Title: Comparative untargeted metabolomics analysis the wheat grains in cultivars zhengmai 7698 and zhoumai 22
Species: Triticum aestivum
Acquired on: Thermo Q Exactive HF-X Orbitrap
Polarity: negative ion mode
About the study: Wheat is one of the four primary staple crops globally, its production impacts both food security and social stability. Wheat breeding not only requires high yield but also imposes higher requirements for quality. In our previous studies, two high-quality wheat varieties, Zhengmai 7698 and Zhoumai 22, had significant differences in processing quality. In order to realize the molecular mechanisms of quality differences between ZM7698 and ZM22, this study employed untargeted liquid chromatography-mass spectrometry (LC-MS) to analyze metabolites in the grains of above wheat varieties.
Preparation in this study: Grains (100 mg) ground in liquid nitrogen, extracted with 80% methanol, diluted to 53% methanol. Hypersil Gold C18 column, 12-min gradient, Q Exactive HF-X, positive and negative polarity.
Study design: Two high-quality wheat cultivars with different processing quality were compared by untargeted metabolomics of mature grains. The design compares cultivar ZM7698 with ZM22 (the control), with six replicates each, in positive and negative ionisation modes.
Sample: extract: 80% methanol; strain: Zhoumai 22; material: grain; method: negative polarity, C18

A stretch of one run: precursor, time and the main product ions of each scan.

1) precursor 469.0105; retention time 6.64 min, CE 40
	96.9596	18
	112.9859	24
	214.0128	54
	214.0390	62
	252.9913	11
	264.9932	25
	266.9895	14
	284.9992	20
	300.9805	21
	301.0148	12
	302.9911	27
	305.0070	22
	314.9903	19
	340.9922	16
	348.9962	17
	364.9867	14
	368.9987	24
	389.0002	35
	409.0041	47
	429.0048	42
	449.0079	59
	469.0107	100

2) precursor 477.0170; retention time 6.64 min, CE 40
	152.9966	12
	198.9501	9
	264.9901	9
	290.9909	9
	292.9890	13
	300.9917	51
	302.9892	19
	320.9990	12
	326.9891	19
	330.9862	15
	333.0016	11
	350.9913	15
	356.9971	13
	368.9889	10
	376.9949	38
	396.9934	29
	408.9937	10
	409.1609	23
	417.0024	37
	436.9979	58
	456.9994	44
	477.0167	100

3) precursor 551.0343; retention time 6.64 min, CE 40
	112.9851	39
	206.9169	24
	213.7763	24
	300.9856	73
	326.9919	54
	340.9867	39
	346.9986	79
	347.1887	100
	367.0029	53
	370.7561	27
	387.0069	53
	415.1755	28
	491.0046	42
	511.0120	85
	531.0101	77

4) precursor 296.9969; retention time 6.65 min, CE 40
	116.9955	3
	134.0614	3
	140.9949	6
	149.0102	5
	160.9774	4
	178.9946	3
	180.9921	3
	188.9980	3
	190.9922	7
	209.0043	4
	211.0003	2
	226.9964	4
	228.9886	34
	236.9991	4
	240.9915	2
	248.9950	17
	253.0502	9
	256.9877	40
	257.0139	4
	268.9879	3
	276.9889	44
	296.9959	100

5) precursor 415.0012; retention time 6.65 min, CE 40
	213.8398	63
	228.9923	8
	238.9968	11
	240.9885	18
	247.0023	8
	268.9872	9
	276.9926	9
	278.9893	9
	286.9977	10
	290.9920	13
	301.0097	11
	306.9877	16
	314.9945	23
	326.9932	26
	328.9831	17
	334.9963	16
	347.0008	13
	347.1844	100
	354.9957	33
	374.9991	41
	395.0027	38
	415.0046	91

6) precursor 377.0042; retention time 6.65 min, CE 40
	57.0333	5
	80.9641	8
	99.0804	30
	104.9535	5
	125.0976	5
	185.1176	42
	207.0999	9
	207.1414	5
	209.1179	62
	214.2524	12
	240.9924	5
	268.9835	5
	288.9945	5
	290.9859	7
	291.1970	16
	295.2287	7
	309.2072	81
	313.1831	7
	316.9944	8
	331.1895	100
	337.0000	7
	356.9946	10

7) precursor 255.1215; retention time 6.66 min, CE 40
	59.0126	56
	68.9948	3
	92.9946	11
	108.9897	5
	116.9957	2
	127.0015	3
	140.9960	3
	166.9918	6
	175.1144	4
	178.9940	4
	183.0598	4
	186.9409	4
	187.0020	3
	187.1333	100
	194.9893	8
	204.9905	2
	206.9892	5
	214.2502	9
	214.9923	18
	215.0129	3
	235.0009	12
	255.1249	22

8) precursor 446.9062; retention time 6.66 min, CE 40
	112.9845	20
	118.9661	4
	146.9602	47
	174.9554	100
	242.9434	49
	271.0037	4
	280.9862	3
	290.9923	6
	293.2160	5
	298.9959	4
	301.0013	7
	310.9296	9
	311.2219	13
	318.9837	3
	338.9921	5
	340.9867	4
	346.9964	4
	366.9948	7
	379.2096	20
	387.0001	9
	406.9978	9
	427.0060	12

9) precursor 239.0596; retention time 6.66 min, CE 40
	74.9897	5
	91.0210	6
	101.0608	2
	102.9558	20
	109.0659	2
	139.0394	4
	140.9965	2
	149.0106	3
	154.0627	14
	167.1439	4
	178.9945	3
	179.1095	2
	190.9923	9
	195.1386	54
	199.0026	3
	206.9997	2
	211.0013	2
	218.9867	10
	219.0076	2
	221.1212	3
	222.9941	4
	223.0282	100

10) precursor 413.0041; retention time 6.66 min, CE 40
	214.2331	34
	214.2595	18
	216.9911	8
	228.9920	11
	240.9921	11
	256.9875	11
	264.9889	20
	266.9908	11
	276.9940	11
	278.9887	8
	292.9864	8
	301.0000	14
	302.9911	13
	306.9875	16
	312.9959	18
	324.9979	11
	332.9958	31
	352.9935	53
	364.9892	8
	372.9996	42
	392.9962	46
	413.0044	100

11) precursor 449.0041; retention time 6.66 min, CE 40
	112.9858	17
	213.9735	62
	213.9999	33
	228.9904	10
	252.9907	12
	264.9926	13
	266.9878	10
	284.9992	12
	290.9882	12
	300.9978	39
	302.9930	19
	318.9827	11
	320.9957	13
	328.9897	17
	340.9919	24
	348.9983	20
	368.9887	36
	381.2277	13
	388.9958	45
	408.9878	43
	429.0016	49
	449.0085	100

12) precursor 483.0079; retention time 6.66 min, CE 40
	92.9950	12
	213.8684	100
	213.8945	39
	240.9913	12
	259.0015	11
	266.9896	12
	290.9910	19
	300.9819	33
	318.9851	16
	326.9913	14
	338.9884	16
	347.1844	66
	354.9920	12
	358.9980	20
	362.9890	15
	376.9951	13
	383.0012	28
	402.9957	34
	422.9960	24
	443.0044	40
	463.0002	52
	483.0120	94

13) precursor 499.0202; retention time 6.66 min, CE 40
	68.9953	14
	158.9785	26
	213.8076	16
	213.8425	48
	213.8816	74
	213.9200	18
	216.9919	16
	264.9911	18
	301.0174	14
	302.9884	21
	314.9894	20
	334.9956	20
	342.9853	14
	350.9913	14
	355.0044	20
	375.0009	15
	398.9935	28
	418.9979	26
	438.9992	45
	459.0086	51
	479.0008	55
	499.0150	100

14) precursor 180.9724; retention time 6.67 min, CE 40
	59.0127	3
	68.9945	3
	71.0127	3
	73.0282	1
	84.9895	1
	89.0233	4
	92.9189	1
	101.0234	5
	104.9948	1
	112.9846	100
	130.9919	1
	132.9896	2
	136.9827	2
	140.9949	2
	151.0029	2
	160.9851	2
	161.0016	3
	166.0263	3

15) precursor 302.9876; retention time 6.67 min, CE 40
	92.9946	9
	116.9960	7
	140.9958	3
	154.9916	12
	166.9250	7
	166.9923	10
	178.9935	4
	186.9995	4
	198.9991	3
	202.9935	5
	204.9896	5
	214.9915	12
	215.1383	24
	216.9892	43
	234.9987	12
	236.9982	4
	242.9899	8
	254.9895	24
	262.9971	22
	282.9857	60
	300.9970	6
	302.9921	100

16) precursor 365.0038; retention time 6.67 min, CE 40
	92.9952	14
	116.9956	15
	160.9758	16
	190.9939	13
	216.9902	14
	228.9885	41
	240.9916	19
	256.9862	19
	260.9982	16
	264.9924	23
	266.9858	34
	276.9876	54
	278.9855	87
	284.9996	14
	296.9938	32
	300.9948	25
	304.9906	41
	314.9884	14
	316.9891	40
	324.9967	100
	329.1779	23
	344.9888	92

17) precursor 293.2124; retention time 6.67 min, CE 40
	71.0127	6
	89.0232	7
	96.9589	5
	99.0806	5
	136.0885	10
	178.9922	5
	192.1149	13
	193.1593	24
	205.1221	4
	215.0957	6
	216.9887	5
	220.1466	47
	221.1319	4
	221.1544	100
	233.0047	4
	236.1053	74
	244.9873	4
	249.1867	7
	252.9926	13
	264.9938	4
	272.9964	12
	293.2166	68

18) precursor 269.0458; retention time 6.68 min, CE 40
	92.9953	1
	116.9945	2
	143.0506	1
	154.9936	1
	169.0652	2
	171.0463	1
	178.9942	1
	182.9889	1
	188.9975	1
	195.0462	1
	197.0631	1
	199.0415	1
	200.9993	2
	202.9944	1
	204.9909	1
	209.0034	2
	213.0552	2
	227.0370	1
	228.9884	10
	240.9900	3
	248.9969	10
	269.0459	100

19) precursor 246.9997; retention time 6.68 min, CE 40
	108.9902	2
	110.9748	9
	118.9925	2
	128.9956	3
	130.9929	5
	140.9948	11
	150.9533	6
	159.0062	2
	166.9939	2
	176.9980	5
	178.9477	6
	178.9919	41
	180.9907	4
	187.0015	2
	197.0042	2
	198.9986	25
	206.9871	24
	207.0060	4
	218.9867	2
	219.1409	2
	226.9928	43
	247.0002	100

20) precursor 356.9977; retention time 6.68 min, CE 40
	92.9954	12
	116.9960	13
	154.9930	9
	202.9943	9
	214.8726	9
	214.8987	32
	228.9908	7
	240.9882	28
	248.9989	9
	252.9918	7
	256.9862	9
	266.9864	29
	268.9886	28
	276.9942	30
	288.9945	26
	290.9860	23
	296.9960	35
	301.0036	10
	316.9907	72
	328.9903	10
	336.9989	68
	356.9956	100

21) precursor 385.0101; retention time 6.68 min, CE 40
	112.9845	100
	180.9724	14
	214.1463	1
	214.1712	5
	228.9929	1
	248.9605	16
	266.9911	1
	276.9947	2
	278.9912	4
	297.0004	1
	300.9903	2
	304.9918	2
	311.2272	1
	316.9908	2
	324.9969	4
	336.9965	1
	344.9914	4
	364.9949	7

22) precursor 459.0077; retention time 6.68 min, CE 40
	112.9850	9
	116.9954	9
	187.1355	10
	205.2498	7
	247.0019	9
	255.1224	12
	300.9939	27
	302.9912	18
	312.9966	7
	323.1077	7
	330.9871	14
	338.9923	16
	350.9940	19
	352.9876	11
	354.9865	17
	358.9961	19
	370.9938	11
	378.9991	21
	399.0035	23
	418.9934	25
	438.9991	42
	459.0108	100

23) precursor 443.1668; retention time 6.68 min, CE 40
	102.9557	58
	110.9754	15
	112.9844	70
	137.0960	35
	214.0131	96
	223.1342	25
	238.9347	23
	245.1187	19
	266.9881	11
	276.9910	11
	300.9951	26
	307.1929	28
	314.9920	32
	326.9895	11
	329.1738	100
	334.9966	11
	342.9898	27
	362.9944	35
	375.1837	13
	382.9924	36
	402.9970	54
	423.0011	60

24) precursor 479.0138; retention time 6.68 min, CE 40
	112.9851	13
	213.9635	19
	214.0009	53
	214.0395	14
	216.9912	10
	226.9973	11
	264.9920	14
	274.9985	11
	284.9977	12
	290.9899	10
	300.9753	13
	312.9951	14
	333.0027	11
	350.9917	20
	352.9897	16
	358.9967	12
	378.9909	15
	398.9972	28
	418.9956	26
	439.0058	31
	459.0078	49
	479.0115	100

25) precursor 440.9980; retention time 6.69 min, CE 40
	110.9756	29
	146.9602	70
	174.9555	92
	216.9906	21
	228.9915	22
	240.9917	20
	264.9933	37
	266.9913	38
	292.9866	30
	300.9905	23
	304.9137	84
	312.9960	44
	314.9917	45
	316.9883	44
	333.0022	35
	336.9941	32
	340.9953	26
	352.9894	40
	380.9900	78
	395.1810	27
	400.9966	77
	420.9998	100

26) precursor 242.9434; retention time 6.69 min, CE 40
	92.9946	2
	116.9951	1
	118.9652	15
	146.9603	70
	160.9764	3
	166.9922	1
	174.9183	1
	174.9554	100
	181.1592	6
	182.9870	1
	194.9871	2
	202.9916	5
	203.0119	1
	215.0131	5
	222.9780	1
	223.0011	4
	225.1494	10

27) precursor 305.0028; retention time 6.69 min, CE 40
	68.9950	4
	116.9960	6
	118.9650	14
	146.9602	74
	174.9554	100
	178.9923	15
	197.0037	5
	214.1165	36
	214.9954	6
	216.9890	28
	225.0005	7
	228.9920	6
	236.9980	5
	244.9872	17
	245.0091	8
	255.0069	5
	256.9832	11
	264.9939	59
	276.9922	5
	284.9971	40
	287.1670	4
	300.9908	11

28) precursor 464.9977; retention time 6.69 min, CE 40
	78.9585	23
	96.9598	16
	112.9856	9
	152.9951	30
	213.8336	9
	213.8575	100
	252.9925	12
	288.9935	13
	290.9907	24
	316.9872	10
	318.9851	10
	320.9979	9
	329.1770	12
	336.9958	12
	338.9890	9
	340.9914	9
	364.9964	19
	376.9859	9
	384.9972	19
	404.9937	20
	425.0029	32
	444.9952	38

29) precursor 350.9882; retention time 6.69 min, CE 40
	116.9955	14
	178.9942	17
	193.0835	30
	204.9904	14
	214.9009	32
	214.9272	48
	214.9935	29
	216.9891	43
	226.9965	15
	240.9916	17
	244.9834	31
	250.9959	24
	252.9916	13
	262.9972	28
	264.9886	35
	266.9892	19
	271.0020	24
	290.9914	100
	300.9919	31
	302.9917	60
	310.9965	64
	330.9949	76

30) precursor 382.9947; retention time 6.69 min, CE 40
	110.9746	61
	116.9962	21
	178.9499	21
	178.9647	25
	178.9938	15
	226.9960	22
	228.9926	22
	256.9879	19
	262.9960	18
	266.9850	45
	274.9980	20
	278.9893	18
	283.0036	28
	300.9815	19
	302.9922	53
	314.2426	16
	314.9929	48
	316.9897	24
	322.9914	71
	334.9953	15
	342.9927	79
	363.0024	100

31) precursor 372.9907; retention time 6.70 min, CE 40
	146.9605	24
	174.9555	31
	192.9917	20
	208.9797	14
	216.9889	35
	225.0091	25
	226.9940	11
	228.9922	16
	248.9972	12
	264.9935	55
	266.9861	75
	284.9962	25
	286.9969	17
	292.9904	40
	302.9893	12
	304.9148	28
	304.9903	23
	306.9872	13
	312.9963	50
	332.9930	64
	352.9940	100
	357.0138	47

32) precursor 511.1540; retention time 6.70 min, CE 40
	92.9956	9
	102.9557	68
	112.9846	100
	137.0979	33
	180.9744	11
	215.8434	19
	215.8699	61
	223.1354	17
	238.9353	32
	245.1178	16
	300.9966	28
	306.9198	15
	307.1974	24
	314.9904	9
	329.1739	93
	375.1836	22
	390.9886	16
	411.0065	10
	431.0002	25
	450.9904	14
	471.0050	27
	491.0090	33

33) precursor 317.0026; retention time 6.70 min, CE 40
	112.9599	1
	112.9844	100
	180.9724	12
	228.9887	2
	248.9639	3
	256.9881	2
	266.9855	2
	276.9947	4
	296.9953	4

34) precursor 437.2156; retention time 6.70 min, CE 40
	164.9282	7
	213.9448	52
	216.9918	7
	225.1527	12
	252.9911	6
	266.9896	9
	288.9953	11
	290.9908	16
	300.9839	14
	309.0010	8
	309.2128	7
	316.9883	6
	326.9914	8
	336.9975	18
	345.1373	13
	356.9921	17
	369.2279	76
	376.9960	31
	391.1446	42
	396.9999	34
	417.0002	34
	437.2160	100

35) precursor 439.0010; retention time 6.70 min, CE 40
	252.9934	10
	264.9912	14
	266.9887	13
	290.9928	15
	298.9944	11
	300.9666	11
	301.0095	15
	302.9918	19
	314.9919	10
	318.9903	10
	330.9857	12
	338.9948	37
	350.9918	15
	352.9900	11
	358.9899	38
	370.2322	9
	370.9966	13
	371.2428	12
	378.9946	53
	399.0038	47
	419.0024	50
	439.0072	100

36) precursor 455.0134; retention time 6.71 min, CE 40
	112.9843	36
	114.9899	11
	215.0903	100
	259.0009	11
	268.9888	11
	288.9927	14
	290.9852	37
	301.0060	15
	307.0020	11
	310.9970	29
	326.9929	33
	328.9889	16
	331.0031	15
	338.9912	12
	346.9967	12
	354.9892	29
	366.9866	14
	374.9953	54
	386.9936	12
	395.0016	38
	414.9966	57
	435.0035	70

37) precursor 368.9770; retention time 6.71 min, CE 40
	71.0496	4
	83.0499	4
	118.9915	11
	164.9268	10
	168.9887	100
	174.9581	4
	218.9859	25
	225.1489	13
	232.9875	5
	237.1532	4
	252.9942	5
	264.9944	4
	278.9888	3
	280.9903	6
	288.9949	11
	300.9953	12
	301.1262	4
	302.9918	4
	308.9956	12
	309.2073	6
	328.9924	25
	348.9984	23

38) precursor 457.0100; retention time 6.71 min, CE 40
	108.9900	11
	174.9572	9
	214.7628	34
	214.7894	37
	216.9910	12
	266.9884	10
	280.9886	9
	288.9916	10
	290.9899	8
	300.9919	30
	302.9915	17
	316.9885	10
	326.9901	16
	330.9896	9
	336.9959	16
	340.9869	9
	356.9993	12
	376.9945	39
	396.9916	44
	416.9969	36
	436.9933	47
	457.0054	100

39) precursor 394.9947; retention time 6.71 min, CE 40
	102.9476	59
	146.9377	78
	190.9278	90
	226.9950	20
	240.9931	29
	247.0025	23
	264.9942	23
	268.9892	27
	274.9980	23
	278.9907	27
	290.9906	21
	295.0031	25
	300.9969	33
	306.9872	31
	314.9934	69
	326.9930	34
	327.1160	17
	327.2187	38
	328.9879	27
	334.9947	58
	354.9962	97
	375.0009	100

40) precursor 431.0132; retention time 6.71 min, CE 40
	92.9953	12
	130.9839	17
	135.0314	21
	158.9776	47
	226.9693	25
	228.9910	16
	264.9917	19
	278.9883	17
	282.9991	13
	300.9850	49
	302.9934	30
	310.9969	13
	311.2273	26
	314.9894	16
	330.9889	33
	340.9877	17
	342.9835	14
	350.9952	64
	362.9898	13
	370.9990	62
	390.9947	100
	411.0016	77

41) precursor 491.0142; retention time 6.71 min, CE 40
	78.9585	14
	108.9905	11
	171.0070	12
	218.9520	12
	218.9857	11
	240.9916	13
	287.1297	13
	290.9874	12
	300.9978	50
	314.9885	17
	342.9884	11
	362.9894	16
	364.9872	14
	366.9861	14
	370.9988	15
	386.9928	12
	390.9951	15
	410.9994	29
	430.9981	30
	451.0021	34
	471.0103	44
	491.0129	100

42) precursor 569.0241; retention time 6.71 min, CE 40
	68.9951	29
	84.9294	26
	88.9125	25
	98.8732	22
	102.9566	35
	112.0766	26
	273.0495	28
	285.3119	25
	300.9838	77
	314.9918	24
	364.9899	73
	384.9949	51
	404.9979	44
	425.0045	46
	448.4671	24
	476.3167	29
	529.0162	36
	549.0076	54
	569.0189	100

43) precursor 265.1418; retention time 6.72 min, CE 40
	79.9562	2
	96.9590	12
	112.9857	1
	128.9963	1
	169.1244	1
	178.9920	6
	194.9899	1
	197.0041	1
	197.1542	16
	214.0399	1
	214.0657	4
	214.9952	1
	216.9889	13
	217.1208	4
	221.1547	4
	224.9997	2
	237.1471	6
	244.9824	9
	247.1343	1
	249.1112	2
	251.1299	2
	265.1431	100

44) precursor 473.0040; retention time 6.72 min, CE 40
	71.0128	7
	92.9951	8
	112.9852	8
	276.9950	15
	297.0002	6
	298.9957	6
	301.0075	21
	314.9896	8
	326.9895	11
	328.9888	22
	346.9923	9
	348.9942	10
	352.9909	8
	364.9909	20
	366.9876	7
	369.0015	10
	372.9980	15
	392.9917	29
	412.9960	30
	432.9924	39
	452.9934	39
	472.9982	100

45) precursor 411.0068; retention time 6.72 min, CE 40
	171.1031	13
	226.9961	11
	242.9895	13
	262.9949	15
	264.9925	28
	266.9891	10
	283.0010	17
	300.9828	24
	302.9846	68
	304.9885	11
	310.9954	17
	314.9905	13
	322.9966	21
	326.9937	9
	330.9878	58
	340.9894	21
	342.9879	19
	343.2482	37
	350.9863	84
	362.9917	13
	370.9916	75
	390.9971	100

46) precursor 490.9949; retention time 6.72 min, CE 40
	78.9587	59
	146.9884	25
	152.9970	27
	171.0083	27
	173.9722	18
	204.9915	22
	218.9854	22
	238.9957	20
	264.9924	17
	300.9840	49
	314.9901	30
	326.9965	18
	342.9843	20
	350.9929	31
	362.9887	24
	364.9902	45
	366.9853	37
	390.9872	32
	410.9986	51
	430.9951	39
	451.0008	63
	471.0095	100

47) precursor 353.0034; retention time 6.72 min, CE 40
	96.9596	12
	148.9566	44
	192.9908	19
	207.1026	21
	216.9462	15
	216.9887	40
	228.9915	12
	237.1114	25
	252.9918	11
	264.9935	44
	266.9860	87
	285.0007	18
	285.2114	13
	291.2373	13
	292.9897	27
	300.9789	18
	302.9906	16
	304.9893	25
	307.2314	11
	312.9964	56
	332.9883	100
	335.2292	15

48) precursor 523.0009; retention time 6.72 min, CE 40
	68.9947	16
	112.9854	44
	114.9894	13
	197.2166	15
	213.7624	32
	300.9875	26
	374.9918	17
	376.9887	22
	378.9830	26
	382.9925	16
	393.7492	14
	398.9940	19
	402.9883	16
	414.9895	17
	423.0071	19
	442.9957	26
	463.0013	23
	483.0117	44
	503.0067	41
	523.0048	100

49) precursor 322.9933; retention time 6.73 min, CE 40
	92.9953	15
	116.9947	19
	166.9935	11
	204.9913	9
	214.1476	19
	214.1737	48
	214.9920	19
	216.9890	48
	228.9927	11
	232.9860	9
	234.9986	21
	242.9902	13
	252.9925	17
	254.9899	28
	256.9866	9
	262.9977	30
	265.1459	13
	272.9988	8
	282.9852	61
	283.0128	31
	300.9937	18
	302.9926	100

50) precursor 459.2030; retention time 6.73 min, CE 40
	92.9955	20
	112.9857	21
	217.0134	18
	264.9912	24
	271.0011	23
	288.9917	20
	290.9924	25
	300.9886	65
	302.9914	45
	310.9966	35
	338.9494	19
	338.9948	50
	350.9915	45
	352.9919	29
	354.9843	28
	358.9971	51
	370.9934	22
	378.9991	59
	391.1481	20
	398.9994	92
	419.0014	70
	439.0061	100

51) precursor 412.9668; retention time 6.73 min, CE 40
	92.9951	8
	118.9927	15
	168.9886	100
	216.9900	7
	218.9863	34
	240.9923	13
	264.9940	13
	266.9898	10
	276.9940	13
	278.9879	9
	300.9758	13
	302.9910	12
	304.9886	7
	306.9877	16
	312.9975	19
	324.9974	15
	326.9899	8
	332.9952	25
	352.9928	57
	368.9771	80
	372.9981	39
	392.9965	40

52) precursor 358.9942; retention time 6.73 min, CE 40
	92.9954	7
	112.9850	4
	202.9949	8
	223.0015	4
	240.9920	10
	242.9883	6
	250.9923	11
	252.9881	12
	254.9867	5
	268.9874	8
	271.0017	6
	272.9969	4
	278.9922	8
	288.9952	7
	290.9850	41
	292.9881	8
	298.9993	10
	300.9984	11
	310.9957	5
	318.9869	38
	338.9945	45
	358.9916	100

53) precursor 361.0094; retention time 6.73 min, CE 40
	89.0232	26
	92.9954	12
	140.9968	11
	157.0107	23
	204.9917	12
	214.2115	63
	220.1463	21
	221.1541	55
	225.0000	11
	236.1057	49
	247.2065	19
	252.9879	47
	254.9854	46
	266.9893	11
	272.9959	32
	280.9893	27
	290.9914	24
	292.9897	13
	293.1770	39
	300.9963	91
	320.9965	66
	340.9935	100

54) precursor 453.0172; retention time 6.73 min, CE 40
	112.9613	1
	112.9845	100
	135.0319	2
	180.9725	21
	213.8793	3
	213.9053	9
	248.9605	39
	276.9924	1
	301.0067	3
	316.9491	5
	324.9932	1
	326.9904	1
	328.9904	2
	333.0007	2
	352.9955	2
	364.9888	2
	373.0010	2
	385.1765	1
	392.9894	4
	407.2867	1
	412.9975	4
	432.9943	4

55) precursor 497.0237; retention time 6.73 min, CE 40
	89.0240	28
	112.9856	29
	157.0125	38
	213.8251	23
	213.8541	47
	213.8953	100
	264.9927	24
	292.9893	35
	300.9619	20
	302.9893	27
	312.9934	35
	332.9995	33
	356.9986	22
	373.0125	24
	376.9953	43
	388.9923	18
	390.9874	21
	396.9980	33
	416.9982	51
	437.0064	70
	457.0049	73
	477.0056	63

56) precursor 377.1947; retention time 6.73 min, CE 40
	80.9642	27
	99.0804	16
	104.9528	14
	171.1024	14
	185.1174	17
	193.0842	15
	209.1180	27
	216.9710	19
	240.9883	14
	273.1463	20
	288.9950	17
	290.9871	24
	291.1969	28
	295.2279	22
	296.9957	14
	309.1716	15
	309.2069	100
	316.9920	20
	331.1895	93
	336.9995	21
	356.9879	31
	377.1950	74

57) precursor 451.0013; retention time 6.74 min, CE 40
	110.9761	33
	178.9641	24
	226.9945	16
	240.9911	18
	247.0006	15
	264.9919	15
	266.9872	18
	278.9879	22
	300.9954	88
	302.9904	22
	310.1730	15
	314.9914	32
	326.9893	16
	342.9853	21
	346.9966	19
	350.9952	43
	362.9883	17
	364.9889	24
	370.9978	59
	390.9915	81
	411.0018	74
	431.0054	100

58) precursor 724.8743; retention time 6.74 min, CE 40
	52.4270	6
	53.4160	8
	56.6919	7
	62.4441	10
	62.4473	13
	83.6492	7
	86.5325	7
	160.0806	7
	213.6553	100
	213.6811	34
	301.0042	27
	489.8897	8

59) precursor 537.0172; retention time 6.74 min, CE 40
	93.9972	8
	112.9855	35
	124.8426	8
	130.9916	9
	152.9965	9
	178.9940	11
	214.2086	100
	214.2347	27
	248.9644	9
	265.1460	33
	301.0041	25
	302.9882	14
	309.2842	26
	352.9883	27
	372.9927	18
	390.9865	12
	392.9995	23
	413.0042	9
	437.0028	10
	476.9952	9
	496.9985	23
	517.0158	25

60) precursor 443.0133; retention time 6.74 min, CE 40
	68.9948	14
	102.9556	100
	112.9841	61
	137.0974	14
	170.9440	15
	238.9315	43
	240.9917	17
	266.9890	17
	276.9931	17
	290.9882	21
	295.0023	19
	301.0041	33
	306.9203	17
	314.9917	33
	326.9906	17
	329.1736	40
	342.9802	41
	354.9973	15
	362.9959	40
	382.9991	50
	402.9951	89
	422.9956	92

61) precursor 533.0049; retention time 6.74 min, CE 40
	59.0131	21
	79.9174	8
	112.9855	12
	116.9403	6
	152.9969	6
	214.1530	100
	300.9913	34
	309.0009	11
	329.0124	7
	338.9939	6
	340.9901	9
	344.9984	7
	349.0110	14
	412.9948	10
	429.0010	8
	432.9984	8
	453.0132	6
	472.3427	9
	473.0010	14
	493.0075	19
	513.0093	19
	533.0118	48

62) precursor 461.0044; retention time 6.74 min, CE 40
	125.0969	12
	152.9968	8
	187.0998	11
	214.1204	19
	214.1589	29
	214.1965	7
	264.9917	10
	300.9989	11
	312.9925	13
	314.9926	18
	333.0006	8
	340.9908	10
	347.1573	8
	352.9851	15
	360.9990	12
	380.9883	26
	393.1660	10
	393.2314	8
	400.9958	37
	420.9935	29
	441.0061	42
	460.9976	100

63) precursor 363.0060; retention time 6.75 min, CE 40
	114.9889	10
	130.9828	30
	158.9777	64
	213.7855	53
	226.9691	28
	226.9920	6
	228.9932	11
	252.9926	7
	256.9839	14
	262.9965	9
	266.9904	9
	274.9978	8
	276.9919	6
	283.0039	12
	294.9849	7
	300.9834	15
	302.9930	50
	314.9933	10
	322.9912	52
	327.2228	11
	342.9981	50
	363.0011	100
